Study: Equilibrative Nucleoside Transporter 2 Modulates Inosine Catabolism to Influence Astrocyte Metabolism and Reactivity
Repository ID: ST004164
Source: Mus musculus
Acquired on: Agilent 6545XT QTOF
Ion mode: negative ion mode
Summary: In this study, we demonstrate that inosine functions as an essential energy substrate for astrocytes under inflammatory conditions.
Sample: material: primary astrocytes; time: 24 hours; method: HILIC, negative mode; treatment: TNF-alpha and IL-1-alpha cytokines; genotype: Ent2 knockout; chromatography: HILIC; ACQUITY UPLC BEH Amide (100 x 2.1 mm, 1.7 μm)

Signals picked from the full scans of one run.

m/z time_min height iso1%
59.0 1.76 7.3e2 -
121.0 1.77 1.2e3 -
119.0 1.78 7.4e2 -
112.1 1.81 4.6e2 -
135.0 1.81 2.9e3 -
198.0 1.86 7.4e3 10
95.0 1.86 4.8e2 -
200.0 1.87 3.1e3 12
135.0 1.87 2.8e3 -
92.9 1.87 2.7e3 -
166.0 1.87 1.6e3 -
94.9 1.87 1.5e3 -
146.0 1.87 8.0e2 -
136.9 1.87 6.5e2 -
237.0 1.87 6.4e2 -
92.0 1.87 4.1e2 -
258.9 1.88 3.3e3 -
189.0 1.88 1.0e3 -
181.0 1.88 7.2e2 -
257.9 1.88 6.1e2 -
234.0 1.88 5.6e2 -
199.0 1.89 1.9e3 -
97.0 1.90 1.7e3 -
53.0 1.91 4.1e2 -
199.0 2.06 9.7e2 -
217.1 2.08 4.5e2 -
257.9 2.09 8.5e2 -
97.0 2.09 5.2e2 -
258.9 2.10 4.0e3 14
203.0 2.10 7.2e2 -
83.0 2.11 1.6e4 -
92.9 2.11 1.9e3 -
146.0 2.11 1.5e3 -
232.9 2.11 5.2e2 -
136.9 2.11 4.6e2 -
98.9 2.11 2.4e5 0
85.0 2.11 4.6e3 -
94.9 2.12 1.2e3 -
134.9 2.13 1.1e3 -
67.0 2.14 8.2e2 -
175.1 2.15 5.8e2 -
219.0 2.15 5.4e2 -
157.0 2.16 1.3e3 -
118.0 2.16 7.3e2 -
100.0 2.17 8.0e2 -
164.1 2.21 9.1e2 -
267.1 2.21 6.6e2 -
100.0 2.21 4.4e2 -
89.0 2.26 1.2e3 -
355.1 2.29 1.1e3 -
260.1 2.30 1.2e3 -
186.0 2.31 4.2e2 -
257.9 2.33 4.4e2 -
216.1 2.34 2.5e3 -
159.1 2.34 2.0e3 -
260.1 2.35 5.3e3 9
218.1 2.38 2.2e3 -
141.0 2.41 5.5e2 -
130.1 2.42 1.9e3 -
65.0 2.42 4.9e2 -
72.0 2.44 8.2e2 -
72.0 2.46 1.1e3 -
117.0 2.46 7.2e2 -
214.0 2.47 4.4e4 6
134.1 2.47 7.0e2 -
140.0 2.47 4.3e2 -
197.0 2.48 1.3e3 -
236.0 2.48 4.4e2 -
151.0 2.51 3.4e3 -
328.0 2.53 2.5e3 -
148.0 2.53 1.3e3 -
219.0 2.53 1.2e3 -
334.1 2.54 1.1e3 -
212.0 2.55 2.0e3 -
153.0 2.55 4.7e2 -
128.0 2.56 1.1e4 6
237.1 2.56 4.8e3 10
146.0 2.56 8.6e2 -
74.0 2.56 5.8e2 -
73.0 2.59 4.2e2 -
165.0 2.61 9.8e2 -
173.0 2.62 4.4e2 -
59.0 2.63 5.5e2 -
73.0 2.64 4.1e2 -
121.0 2.68 3.1e3 -
77.0 2.70 1.5e3 -
146.0 2.70 1.4e3 -
249.0 2.71 2.2e3 -
187.1 2.71 4.2e2 -
249.0 2.75 1.7e3 -
190.0 2.77 5.6e2 -
271.0 2.80 2.3e3 -
352.1 2.85 3.5e3 -
141.0 2.86 4.6e2 -
206.0 2.86 4.1e2 -
95.0 2.89 7.4e2 -
173.0 2.89 4.2e2 -
180.1 2.90 5.2e2 -
67.0 2.91 4.7e2 -
116.1 2.93 9.6e2 -
